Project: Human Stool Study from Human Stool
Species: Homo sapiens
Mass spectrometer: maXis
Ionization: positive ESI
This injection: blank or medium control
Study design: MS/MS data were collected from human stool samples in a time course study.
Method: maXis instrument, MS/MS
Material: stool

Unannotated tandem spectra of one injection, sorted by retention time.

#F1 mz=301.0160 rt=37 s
#Ion m/z,relative abundance
186.0900,999
221.0583,605
185.0820,564
108.0688,381
204.0311,168
187.0907,158
223.0559,144
219.0419,118
107.0616,111
169.0638,95
159.0792,91
222.0610,69
168.0549,36
220.0451,35
206.0292,31
160.0876,30
109.0736,29
205.0365,29
158.0717,28
184.0752,26
170.0704,25
142.0560,21

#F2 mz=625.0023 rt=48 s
#Ion m/z,relative abundance
622.0293,999
623.0245,231
243.0411,212
540.0063,169
558.0173,163
221.0572,156
393.9663,86
477.9826,76
352.0231,72
455.9717,70
245.0356,68
265.9770,65
476.0055,65
541.0090,65
288.9304,62
623.2141,58
244.0391,55
184.0745,53
530.3387,52
577.0118,51
605.7128,51
223.0640,50
277.1198,50
463.9613,50
307.9519,49
601.0303,49
247.9290,48
331.9981,48

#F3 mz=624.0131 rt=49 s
#Ion m/z,relative abundance
622.0277,999
243.0404,259
540.0134,137
221.0599,91
477.9959,83
558.0175,71
541.0017,67
245.0417,63
475.9937,61
244.0492,55
222.0627,48
331.9594,44
413.9763,44
219.0424,41
581.0098,39
351.9599,39
374.9846,39
435.0636,37
478.9836,35
273.8672,35
353.9582,35
186.9717,33
188.0142,33
476.9130,33
329.9518,33
196.8984,32
223.0564,32
445.9648,32

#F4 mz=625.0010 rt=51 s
#Ion m/z,relative abundance
622.0273,999
243.0396,438
540.0077,236
221.0555,227
623.0289,185
541.0018,115
477.9867,102
475.9921,94
393.9812,90
245.0365,89
106.0528,67
220.0473,61
222.0621,61
351.0247,60
246.0347,58
420.9178,56
339.2415,53
54.0788,52
372.9765,52
394.9774,52
602.4208,52
248.9165,51
324.9914,51
327.1594,51
581.8691,51
125.9888,50
157.0835,50
204.9716,50

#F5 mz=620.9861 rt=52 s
#Ion m/z,relative abundance
221.0586,999
243.0385,854
540.0043,771
475.9952,468
223.0592,429
477.9865,395
558.0121,381
415.9780,301
331.9517,291
337.1978,262
310.9418,252
413.9775,245
455.9907,242
245.0353,204
579.0202,196
339.2083,194
269.9293,187
222.0611,179
274.9404,175
611.0475,170
577.0263,167
209.9809,160
434.0108,160
371.9475,158
431.3563,158
458.3868,158
545.5156,158
411.9936,153

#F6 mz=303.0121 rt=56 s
#Ion m/z,relative abundance
186.0898,999
185.0813,631
221.0581,509
223.0558,348
108.0688,317
107.0612,223
204.0316,134
187.0935,108
222.0606,89
219.0434,78
206.0296,73
170.0713,66
159.0791,62
168.0549,62
158.0693,61
169.0616,59
109.0725,47
224.0572,47
184.0739,40
146.0733,37
196.0460,34
144.0522,33
203.1421,31
133.0645,30
220.0451,28
190.8898,28
184.1045,27
231.9005,27

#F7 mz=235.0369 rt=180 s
#Ion m/z,relative abundance
205.0384,999
207.0347,447
170.0706,159
153.0441,136
206.0403,122
143.0642,102
204.0278,83
169.0607,82
146.9916,80
166.1029,75
154.0475,74
133.9990,69
171.0655,69
191.0732,69
78.0122,65
177.0182,65
195.9202,63
206.0843,63
170.0997,62
99.9879,60
133.0847,59
119.0542,58
172.9375,58
205.1494,57
116.0487,56
167.9809,56
172.9715,56
201.0702,56

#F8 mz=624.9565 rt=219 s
#Ion m/z,relative abundance
622.0275,999
623.0349,316
477.9791,216
106.0554,203
219.0458,156
358.9840,149
540.0020,140
343.2279,137
558.0151,137
290.9246,135
393.9641,131
287.0142,128
374.9467,127
185.0802,123
541.0155,121
290.0089,120
287.9360,118
285.9443,115
375.9066,115
285.0224,114
415.9644,108
248.9818,105
322.9620,105
340.9379,104
378.9612,104
467.9360,104
559.0166,104
351.9590,102

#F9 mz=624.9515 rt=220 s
#Ion m/z,relative abundance
622.0287,999
623.0342,473
156.0105,410
622.1357,272
320.0052,240
541.0099,237
540.0064,235
308.9921,190
356.1957,174
368.4482,168
356.9499,156
415.9631,154
268.9285,151
269.0019,151
140.0271,149
324.9729,149
384.9673,149
483.9920,149
130.0660,147
329.9551,147
487.9445,147
322.0000,145
185.0736,141
285.9511,141
293.7037,141
338.2677,141
353.9724,141
623.2126,141

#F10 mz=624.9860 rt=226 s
#Ion m/z,relative abundance
622.0289,999
623.0381,429
540.0079,284
496.0180,172
477.0008,140
327.2204,138
558.0250,129
393.9666,121
455.9923,121
269.9371,120
331.2419,111
530.9435,108
282.9224,106
395.1274,103
381.2057,100
405.9398,98
294.9147,97
354.9494,97
356.9641,97
229.9217,94
287.0147,94
559.0292,94
309.0030,92
353.9561,92
343.2271,91
433.4023,91
446.1785,91
457.9911,91

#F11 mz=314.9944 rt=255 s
#Ion m/z,relative abundance
205.0386,999
207.0342,374
284.9977,257
170.0686,215
286.9922,127
206.0443,100
149.8346,90
214.9235,88
143.0637,87
246.9851,87
234.9095,86
159.0100,80
175.0563,79
261.0596,79
196.0596,77
124.9912,76
254.8534,76
226.0061,75
242.9656,75
159.1178,74
160.0312,73
249.0700,73
209.9952,72
220.0445,70
233.1112,70
239.8524,70
276.8752,70
141.0027,69

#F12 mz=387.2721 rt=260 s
#Ion m/z,relative abundance
205.1311,999
178.1180,238
206.1343,121
304.1898,52
316.3599,50
253.0577,46
131.9319,45
135.1361,44
161.9741,44
195.9596,42
249.8929,42
278.8138,41
179.1240,40
300.9190,40
286.9409,38
156.9789,37
256.8887,37
266.8989,37
196.1234,36
216.9538,36
235.0744,36
261.0856,36
230.0576,36
231.0808,34
369.3616,34
205.0361,34
244.8533,34
247.1542,34

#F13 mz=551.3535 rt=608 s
#Ion m/z,relative abundance
551.3512,999
277.2060,192
301.1422,190
339.1901,162
465.2340,156
296.9594,154
513.2442,154
511.1253,147
366.0561,141
319.0024,135
347.1694,135
351.7883,135
403.1450,135
407.1620,135
313.2022,132
130.9677,126
171.1492,126
334.1494,126
486.1420,126
244.0512,124
127.9890,122
143.1064,122
269.1015,122
332.8064,122
369.9840,122
448.8232,122
189.1686,120
327.0764,120

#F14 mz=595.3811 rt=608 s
#Ion m/z,relative abundance
595.3790,999
317.1094,171
327.2241,159
301.1430,122
482.9785,114
413.2935,107
315.0773,100
511.8266,93
149.0230,91
397.0934,91
315.1985,90
215.0927,89
217.1556,89
318.1757,89
371.2430,89
336.3113,84
410.0027,83
279.1587,80
475.9848,80
335.1967,79
356.9032,79
555.8707,79
184.1150,76
351.9300,76
474.1876,76
302.1493,74
377.2456,73
249.8266,72

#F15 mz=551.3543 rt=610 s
#Ion m/z,relative abundance
551.3582,999
301.1403,164
339.2155,153
380.1002,119
100.0643,106
327.2362,106
159.0526,103
331.0828,103
170.0795,102
370.8524,99
306.9760,97
271.2124,94
304.1026,94
549.2404,94
176.1151,92
238.1162,92
318.9633,92
471.8298,92
140.0648,88
233.0730,88
277.1676,88
412.9864,86
167.0934,85
265.9543,85
318.9207,85
362.8081,85
97.1020,83
311.1905,83

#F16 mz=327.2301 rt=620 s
#Ion m/z,relative abundance
327.2286,999
325.2100,292
163.1529,123
207.0596,113
154.1357,104
170.9679,97
196.2162,95
125.9133,92
184.0888,92
213.1387,92
120.0807,88
105.0668,87
149.0236,87
273.1151,87
300.1513,87
203.1397,84
220.1722,83
263.9027,83
63.9799,81
208.2426,81
233.0739,80
314.3803,80
133.0992,78
210.1400,78
173.0953,77
91.0552,74
189.0469,74
253.8653,74

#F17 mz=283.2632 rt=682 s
#Ion m/z,relative abundance
177.1271,999
115.9711,974
157.0991,858
192.8804,807
225.8918,807
199.1501,691
267.2182,691
149.1299,682
144.1261,649
201.1214,624
139.1844,608
281.1878,599
109.1030,591
163.1532,591
209.0603,583
163.1195,575
188.1559,575
142.0788,558
220.8608,558
159.1166,549
253.1641,549
187.1566,516
125.0957,508
215.8824,508
221.0720,508
151.1075,500
155.0918,500
167.1424,500

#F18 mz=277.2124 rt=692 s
#Ion m/z,relative abundance
149.0229,999
149.0461,176
201.1326,136
76.9870,130
122.1014,120
156.8861,120
51.0799,115
211.0077,110
133.9901,104
129.0663,103
133.9141,103
152.1184,103
156.9091,101
203.9417,101
151.1222,99
222.1432,99
60.0421,97
101.0611,97
120.0367,96
109.0999,94
180.0917,94
214.0969,94
247.1072,94
208.9453,92
208.1674,90
257.2424,90
99.9929,89
121.0308,89

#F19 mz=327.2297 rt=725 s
#Ion m/z,relative abundance
327.2296,999
202.8646,277
243.8835,202
170.9961,165
238.8811,165
210.1713,156
95.0895,152
197.0464,152
116.9722,150
273.1836,146
210.8869,140
148.0809,137
118.9679,133
106.0876,131
196.8735,131
207.9698,131
159.1005,127
245.8818,127
117.9605,125
109.0688,123
163.1577,123
236.2066,121
133.1035,117
145.1039,114
185.0984,114
193.8839,114
203.0260,114
254.0485,114

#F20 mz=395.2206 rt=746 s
#Ion m/z,relative abundance
174.9912,999
170.9948,588
158.9948,519
184.9870,519
185.0097,439
189.0061,403
313.1666,393
349.1901,371
331.1767,363
176.9857,359
131.0013,310
173.0115,310
156.9803,279
172.9901,277
177.0015,259
116.9708,254
187.0268,250
145.0165,242
199.0051,230
199.0272,226
116.9859,218
115.9660,211
167.0359,202
367.1964,193
160.9868,187
167.0108,170
147.0092,163
128.9602,162

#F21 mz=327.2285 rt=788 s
#Ion m/z,relative abundance
327.2277,999
233.9009,255
325.2137,202
217.8834,179
215.8851,170
115.9642,159
279.9127,145
210.8802,141
244.8868,141
282.2788,139
230.8645,128
101.8516,121
234.8956,119
285.2791,119
117.9852,117
220.8699,117
243.9266,117
283.1880,117
284.2968,117
192.8703,116
247.9040,116
308.2237,114
154.8341,110
306.2586,108
124.0859,107
95.0852,105
109.1015,105
121.0994,103

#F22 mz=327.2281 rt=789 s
#Ion m/z,relative abundance
327.2268,999
210.8743,241
220.8690,156
192.8737,154
215.8948,142
233.9050,139
325.2070,123
239.8828,122
238.8799,121
253.9072,106
207.1700,105
206.0985,103
261.8943,103
150.1411,102
100.0741,99
263.8769,95
204.1825,93
163.1444,92
66.0775,90
116.9683,90
215.1320,89
221.8784,88
121.1016,86
256.2589,85
247.1362,82
128.9576,80
99.9628,79
161.9711,79

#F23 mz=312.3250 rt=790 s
#Ion m/z,relative abundance
312.3262,999
310.3118,159
243.1635,119
255.9013,115
147.1169,108
256.2645,108
257.2640,108
199.0318,107
254.1427,105
159.1150,102
116.1032,101
95.0911,99
223.1065,97
101.0688,93
130.9971,91
230.9623,86
255.1577,85
179.9366,83
156.9909,82
219.1752,82
97.0647,80
214.2069,80
236.1233,80
189.1164,79
230.8777,79
159.9913,77
214.1080,77
242.2438,77

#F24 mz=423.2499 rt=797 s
#Ion m/z,relative abundance
189.0048,999
174.9896,799
158.9936,536
341.1964,506
184.9868,450
141.0009,429
172.9888,425
181.0516,411
199.0236,380
173.0094,343
170.9975,334
190.9991,328
359.2117,328
167.0339,320
142.9962,312
160.9871,310
191.0216,309
195.0683,303
176.9855,295
377.2207,285
98.9620,275
175.9920,273
257.1013,242
186.9787,233
187.0015,227
187.0274,221
169.0324,217
116.9784,215

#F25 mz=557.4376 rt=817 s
#Ion m/z,relative abundance
557.4374,999
184.8899,150
555.3817,110
554.4141,69
555.2615,61
419.2022,57
425.1857,55
189.1740,54
82.0539,50
279.2649,50
133.0895,49
485.2308,49
166.0851,48
285.0579,48
422.9016,48
202.0524,47
203.0907,47
208.9968,47
325.9521,47
264.2758,45
527.4451,45
381.0308,44
384.2815,44
555.8285,44
554.6201,43
167.0086,42
443.3151,42
452.3886,42

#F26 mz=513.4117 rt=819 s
#Ion m/z,relative abundance
513.4105,999
283.2483,42
345.2347,39
511.3593,37
173.0840,30
418.2379,30
295.8059,27
269.1567,26
75.8747,26
235.0555,25
110.0860,25
409.8010,25
140.1423,24
95.0930,23
133.0779,23
205.0072,23
474.3976,23
238.0761,22
351.2513,22
173.8013,21
439.7145,21
466.8384,21
167.0290,21
329.8392,21
339.1786,21
511.1797,21
497.4792,21
158.9597,20

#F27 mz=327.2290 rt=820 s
#Ion m/z,relative abundance
327.2278,999
233.8963,399
325.2071,217
243.8848,196
263.8933,179
284.2954,171
89.0629,134
215.8941,123
184.9817,122
251.1068,117
101.9681,114
107.0560,114
239.8723,114
181.1118,108
235.9005,108
253.9085,108
177.0977,103
217.8819,103
234.9002,97
256.2606,94
292.2068,94
230.9142,92
163.1395,91
107.0807,89
261.8944,88
186.1541,86
241.8759,86
149.0157,83

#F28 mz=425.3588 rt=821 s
#Ion m/z,relative abundance
425.3607,999
187.0077,68
176.9808,50
321.1539,37
365.2467,37
195.0644,36
343.1846,35
159.0902,35
99.9702,34
176.9999,34
341.2394,34
154.9951,33
202.9888,33
116.9719,32
400.1850,32
170.9958,32
109.1060,31
118.9806,31
171.0296,31
332.1974,31
203.0243,31
139.0106,30
213.0451,30
142.9994,29
143.9518,29
158.9978,29
173.0050,29
211.0941,29

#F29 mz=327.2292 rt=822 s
#Ion m/z,relative abundance
327.2296,999
284.2975,208
243.8893,182
238.8805,144
235.8905,135
215.8903,132
211.8948,117
218.8872,113
230.8697,108
192.8712,99
261.2169,98
272.0934,98
102.0886,96
215.2645,96
257.2676,96
283.1215,95
187.1156,93
153.0070,92
102.0404,90
124.0839,90
216.8862,90
324.3357,90
283.2065,89
158.1014,87
200.1948,87
233.9017,87
181.1574,86
210.1277,84

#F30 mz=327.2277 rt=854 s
#Ion m/z,relative abundance
327.2292,999
215.8934,289
115.9685,235
230.8644,171
263.8975,157
192.8754,149
261.8925,122
216.9032,120
222.8631,112
273.1429,112
215.7659,108
117.9638,100
210.8951,100
210.9289,100
217.9182,100
222.9846,98
256.2555,98
243.8833,96
158.9720,95
240.8687,95
251.9024,95
192.9100,93
246.9688,93
220.8684,91
233.9002,91
234.8995,91
187.0172,90
269.1856,90

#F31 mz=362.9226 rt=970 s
#Ion m/z,relative abundance
158.9627,999
226.9476,539
162.0208,124
228.1933,121
114.0963,119
321.1768,119
167.9928,117
263.1012,117
144.9806,111
136.9666,104
146.0668,104
159.0891,104
194.1508,104
229.1402,100
347.1856,99
232.0045,95
303.0963,94
159.9640,83
156.9852,80
361.2477,80
144.0725,78
220.1787,78
146.0836,77
201.1057,77
361.2098,77
148.0845,71
293.0450,71
360.0623,68

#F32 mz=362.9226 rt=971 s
#Ion m/z,relative abundance
158.9630,999
226.9486,504
119.0830,175
90.9738,147
174.7870,89
111.0447,87
262.0640,83
269.3085,83
227.9548,79
161.0684,78
361.1399,75
360.1075,71
360.3603,71
290.1327,70
184.8887,69
105.1288,67
228.9596,67
237.0913,66
274.0625,65
221.1029,62
260.1176,62
291.0848,62
345.3805,61
268.0736,59
295.1321,59
361.3307,59
319.2240,58
204.9832,56

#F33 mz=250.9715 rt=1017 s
#Ion m/z,relative abundance
115.9608,999
113.9637,242
208.9198,160
133.9709,156
219.8770,97
183.0839,96
145.1088,90
117.9611,89
186.8959,83
202.9006,83
108.9921,78
216.8721,77
153.9850,76
158.9878,76
188.9035,76
210.9387,76
195.8680,74
247.9692,73
137.9689,71
139.0367,69
218.8613,69
189.8833,68
130.9612,67
97.9975,66
116.9583,66
170.9390,66
194.9435,65
202.8647,65

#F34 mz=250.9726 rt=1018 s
#Ion m/z,relative abundance
115.9611,999
133.9706,377
167.9240,173
170.9339,152
135.9694,134
216.9073,131
158.8826,117
205.9468,113
178.9324,105
159.0129,104
190.9449,100
198.9486,100
188.9068,98
106.0428,97
156.9866,95
174.8990,95
92.9023,94
92.9713,94
113.9661,92
185.9290,92
206.0167,91
238.9274,90
218.8761,87
120.9797,84
151.9789,84
156.9667,84
203.9447,84
226.9510,84
